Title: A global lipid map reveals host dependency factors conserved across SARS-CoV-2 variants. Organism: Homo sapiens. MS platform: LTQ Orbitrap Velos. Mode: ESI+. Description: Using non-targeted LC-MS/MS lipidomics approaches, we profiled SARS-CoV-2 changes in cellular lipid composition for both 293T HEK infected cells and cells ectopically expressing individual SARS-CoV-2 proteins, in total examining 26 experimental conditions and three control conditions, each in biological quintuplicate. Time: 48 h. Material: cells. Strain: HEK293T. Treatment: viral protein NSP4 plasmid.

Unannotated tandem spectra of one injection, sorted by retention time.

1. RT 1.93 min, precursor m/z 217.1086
199.1891, 1.000 / 173.1083, 0.940 / 155.0743, 0.778 / 143.1641, 0.102 / 158.1970, 0.075 / 129.1096, 0.068 / 128.0994, 0.041 / 119.0079, 0.022

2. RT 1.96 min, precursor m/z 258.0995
258.0974, 1.000 / 93.0270, 0.021 / 137.9101, 0.020 / 107.0824, 0.020 / 252.0067, 0.019 / 102.8902, 0.018 / 120.9188, 0.017

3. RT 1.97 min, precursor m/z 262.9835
203.2555, 1.000 / 105.1365, 0.822 / 245.1078, 0.725 / 177.9423, 0.497 / 227.1263, 0.226 / 246.1941, 0.219 / 137.0168, 0.183 / 195.0989, 0.126 / 133.1027, 0.110 / 123.1251, 0.108 / 205.0729, 0.086 / 179.2242, 0.083 / 163.1215, 0.080

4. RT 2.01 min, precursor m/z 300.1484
283.2360, 1.000 / 268.3151, 0.284 / 269.3171, 0.215 / 273.2788, 0.172 / 214.8618, 0.132 / 123.0790, 0.075 / 161.0948, 0.054 / 272.3303, 0.032 / 57.0661, 0.027 / 181.1243, 0.025 / 232.2492, 0.022

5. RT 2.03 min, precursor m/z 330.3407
330.3385, 1.000 / 145.1047, 0.011 / 98.9842, 0.011 / 326.3107, 0.010 / 320.3843, 0.010 / 262.9448, 0.009 / 260.7201, 0.008 / 164.8923, 0.008 / 248.2747, 0.008 / 254.2079, 0.008

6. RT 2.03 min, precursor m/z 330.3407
269.3123, 1.000 / 312.2228, 0.950 / 238.2360, 0.699 / 252.9789, 0.439 / 254.1387, 0.354 / 313.2423, 0.311 / 299.2240, 0.287 / 248.0391, 0.191 / 286.9313, 0.183 / 250.9937, 0.178 / 298.2388, 0.168 / 267.3354, 0.131 / 272.2651, 0.081 / 175.9882, 0.076 / 175.0008, 0.059 / 169.1346, 0.051 / 249.2606, 0.045 / 246.9565, 0.042

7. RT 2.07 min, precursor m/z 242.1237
224.2019, 1.000 / 225.1716, 0.272 / 151.1932, 0.061 / 199.9641, 0.046 / 170.2004, 0.027 / 179.0859, 0.023 / 142.1684, 0.022 / 85.0838, 0.021

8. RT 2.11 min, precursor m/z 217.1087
155.1258, 1.000 / 199.1613, 0.875 / 173.0996, 0.709 / 158.0896, 0.166 / 119.1401, 0.096 / 157.0270, 0.062 / 125.0755, 0.024

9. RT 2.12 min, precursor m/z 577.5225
559.7346, 1.000 / 239.2799, 0.998 / 135.0177, 0.429 / 568.9440, 0.324 / 560.5311, 0.319 / 519.3353, 0.313 / 163.1142, 0.312 / 571.3685, 0.307 / 371.2847, 0.274 / 369.3336, 0.173 / 179.1106, 0.157 / 501.2014, 0.156 / 123.0396, 0.145 / 151.1928, 0.140 / 293.3366, 0.134 / 495.7221, 0.133 / 488.0836, 0.120 / 353.3724, 0.113 / 191.1419, 0.111 / 266.3014, 0.111 / 520.5401, 0.108 / 532.7487, 0.101

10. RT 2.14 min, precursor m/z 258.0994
258.0976, 1.000 / 247.8699, 0.022 / 142.1604, 0.021 / 158.0873, 0.020

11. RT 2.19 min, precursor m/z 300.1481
282.2571, 1.000 / 283.2275, 0.829 / 273.2122, 0.272 / 265.3073, 0.176 / 210.2560, 0.173 / 195.2485, 0.153 / 199.1080, 0.148 / 99.0550, 0.122 / 211.2202, 0.121 / 187.0901, 0.106 / 256.9866, 0.098 / 241.0155, 0.080 / 212.1875, 0.080 / 272.2255, 0.059 / 201.1752, 0.055 / 270.2111, 0.048 / 243.2270, 0.044

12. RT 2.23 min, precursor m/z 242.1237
207.0601, 1.000 / 181.1406, 0.467 / 205.1734, 0.420 / 215.0436, 0.353 / 118.0042, 0.342 / 158.1728, 0.230 / 137.1569, 0.148 / 153.1235, 0.121 / 142.0891, 0.108 / 117.1441, 0.069 / 208.2444, 0.062 / 97.1284, 0.054 / 198.1688, 0.039 / 139.0521, 0.028

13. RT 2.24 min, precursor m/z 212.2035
136.0190, 1.000 / 194.2221, 0.378 / 153.1692, 0.246 / 195.1530, 0.093 / 109.0968, 0.084 / 169.8572, 0.038 / 58.0172, 0.030 / 184.1753, 0.029 / 149.9465, 0.025

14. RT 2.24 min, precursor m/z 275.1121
275.1118, 1.000 / 214.1450, 0.384 / 147.1676, 0.015 / 138.9909, 0.014 / 181.9709, 0.012 / 236.7646, 0.011 / 238.8383, 0.011 / 169.9961, 0.010 / 156.9453, 0.010

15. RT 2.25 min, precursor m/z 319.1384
319.1382, 1.000 / 258.1713, 0.148 / 242.1104, 0.016 / 233.1185, 0.015 / 179.8356, 0.015 / 181.2130, 0.014 / 185.8218, 0.014 / 149.0274, 0.013 / 108.9430, 0.013 / 91.9502, 0.013

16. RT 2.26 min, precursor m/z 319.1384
258.2265, 1.000 / 302.0959, 0.280 / 257.2573, 0.178 / 301.2815, 0.175 / 292.2825, 0.074 / 245.2551, 0.068 / 240.2299, 0.062 / 237.2238, 0.062 / 273.2274, 0.052 / 169.0752, 0.050 / 179.2206, 0.045 / 287.0557, 0.045 / 283.2567, 0.041 / 261.0790, 0.039 / 164.0013, 0.036 / 213.0850, 0.033 / 284.1726, 0.030 / 289.2451, 0.026 / 195.0790, 0.018

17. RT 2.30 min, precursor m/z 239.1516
133.0309, 1.000 / 89.0054, 0.379 / 177.0782, 0.271 / 151.0959, 0.110 / 221.2181, 0.098 / 195.1692, 0.071 / 102.1263, 0.058 / 193.1679, 0.016 / 107.0807, 0.011

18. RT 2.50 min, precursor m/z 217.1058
173.1359, 1.000 / 155.0843, 0.743 / 199.2063, 0.466 / 128.0931, 0.136 / 156.1516, 0.054 / 181.2097, 0.037 / 158.1229, 0.035 / 161.0679, 0.032 / 99.1354, 0.015

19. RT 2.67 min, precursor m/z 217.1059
199.1722, 1.000 / 173.1326, 0.383 / 185.2145, 0.178 / 128.0650, 0.170 / 84.1023, 0.169 / 157.1791, 0.138 / 146.1007, 0.114 / 175.1152, 0.091 / 111.0576, 0.077 / 58.0221, 0.065 / 159.1627, 0.058 / 160.1426, 0.031 / 108.0311, 0.024 / 187.0015, 0.021

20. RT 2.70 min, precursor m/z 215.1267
197.2500, 1.000 / 153.1204, 0.279 / 172.2150, 0.146 / 179.1668, 0.121 / 157.9547, 0.107 / 170.0969, 0.098 / 119.0898, 0.059 / 140.1732, 0.056 / 157.0386, 0.037 / 177.1113, 0.023

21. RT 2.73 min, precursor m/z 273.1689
255.2891, 1.000 / 212.2350, 0.488 / 214.0990, 0.483 / 228.1331, 0.425 / 241.2299, 0.405 / 245.2288, 0.367 / 199.1323, 0.312 / 217.1311, 0.262 / 191.1776, 0.192 / 193.0138, 0.191 / 216.1968, 0.164 / 227.2148, 0.150 / 215.1951, 0.091 / 258.2318, 0.041

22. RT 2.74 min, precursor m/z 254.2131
254.2128, 1.000 / 104.9928, 0.206 / 90.9772, 0.035 / 186.9964, 0.031 / 172.9816, 0.025 / 184.1104, 0.022 / 166.1107, 0.008 / 155.0107, 0.008 / 248.3009, 0.008 / 160.9129, 0.008 / 128.9014, 0.008

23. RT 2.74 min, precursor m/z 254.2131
187.0555, 1.000 / 172.9499, 0.469 / 184.1193, 0.466 / 236.2176, 0.246 / 237.1714, 0.125 / 194.2015, 0.096 / 127.1302, 0.074 / 222.0967, 0.066 / 209.2396, 0.062 / 212.1984, 0.053 / 167.1541, 0.018 / 101.1273, 0.015

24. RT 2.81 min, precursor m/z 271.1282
253.2669, 1.000 / 201.1082, 0.597 / 254.3047, 0.566 / 240.2568, 0.506 / 239.1598, 0.400 / 123.0971, 0.313 / 197.0601, 0.255 / 170.9629, 0.210 / 229.1415, 0.166 / 170.2128, 0.152 / 210.0470, 0.127 / 228.1247, 0.118 / 193.0792, 0.104 / 179.0099, 0.103 / 182.1777, 0.101 / 156.1839, 0.081 / 200.1734, 0.070 / 226.1619, 0.047 / 95.0755, 0.034 / 129.1582, 0.031 / 197.8995, 0.029

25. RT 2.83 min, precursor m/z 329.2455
268.1923, 1.000 / 329.2460, 0.224 / 98.9844, 0.113 / 268.2638, 0.103 / 268.2239, 0.052 / 229.1052, 0.036 / 104.8819, 0.032 / 160.1422, 0.025 / 238.1055, 0.025 / 167.0124, 0.024 / 316.0467, 0.021 / 174.9932, 0.021 / 126.8285, 0.020 / 139.9398, 0.019 / 99.9377, 0.018

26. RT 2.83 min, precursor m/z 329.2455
268.1972, 1.000 / 311.3332, 0.189 / 253.0738, 0.117 / 237.2481, 0.069 / 250.9818, 0.037 / 312.2780, 0.031 / 187.0417, 0.029 / 297.2425, 0.028 / 255.2413, 0.025 / 249.9661, 0.022 / 269.2573, 0.020 / 271.1839, 0.019 / 287.2192, 0.017 / 245.2519, 0.017 / 285.3064, 0.014 / 175.0546, 0.011 / 246.9662, 0.010

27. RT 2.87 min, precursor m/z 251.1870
128.9542, 1.000 / 117.0920, 0.084 / 103.0806, 0.046 / 190.2210, 0.046 / 199.1648, 0.044 / 243.1938, 0.043

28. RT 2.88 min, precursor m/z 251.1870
175.1570, 1.000 / 117.1455, 0.875 / 233.1955, 0.810 / 215.2718, 0.196 / 115.1400, 0.184 / 128.9699, 0.184 / 95.0768, 0.166 / 178.1944, 0.118 / 163.1640, 0.109 / 189.1761, 0.096 / 135.1709, 0.095 / 195.1220, 0.074 / 161.1846, 0.057 / 141.1012, 0.055 / 58.0372, 0.051 / 121.1595, 0.044 / 145.0916, 0.042 / 100.0448, 0.040 / 176.0680, 0.038 / 101.0083, 0.037 / 169.1753, 0.031 / 120.0176, 0.031

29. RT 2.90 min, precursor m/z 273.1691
255.2067, 1.000 / 215.0619, 0.596 / 217.1526, 0.274 / 202.0721, 0.213 / 242.1607, 0.209 / 119.0928, 0.169 / 148.9919, 0.137 / 234.9963, 0.109 / 152.1604, 0.093 / 132.1131, 0.085 / 100.0195, 0.082 / 117.9815, 0.081 / 245.2800, 0.073 / 89.0503, 0.056 / 216.2086, 0.030 / 213.1801, 0.020 / 232.2259, 0.013

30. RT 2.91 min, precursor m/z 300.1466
282.3184, 1.000 / 283.3004, 0.928 / 268.3363, 0.203 / 201.8134, 0.139 / 85.0121, 0.130 / 225.2336, 0.103 / 179.0999, 0.071 / 229.1540, 0.064 / 223.0636, 0.062 / 240.1500, 0.060 / 151.9383, 0.056 / 247.2709, 0.054 / 194.1245, 0.050 / 198.2496, 0.039 / 199.1804, 0.031 / 88.1038, 0.029 / 131.0425, 0.023 / 238.1542, 0.022 / 271.2455, 0.021 / 136.1237, 0.020 / 123.1423, 0.020 / 204.0481, 0.015
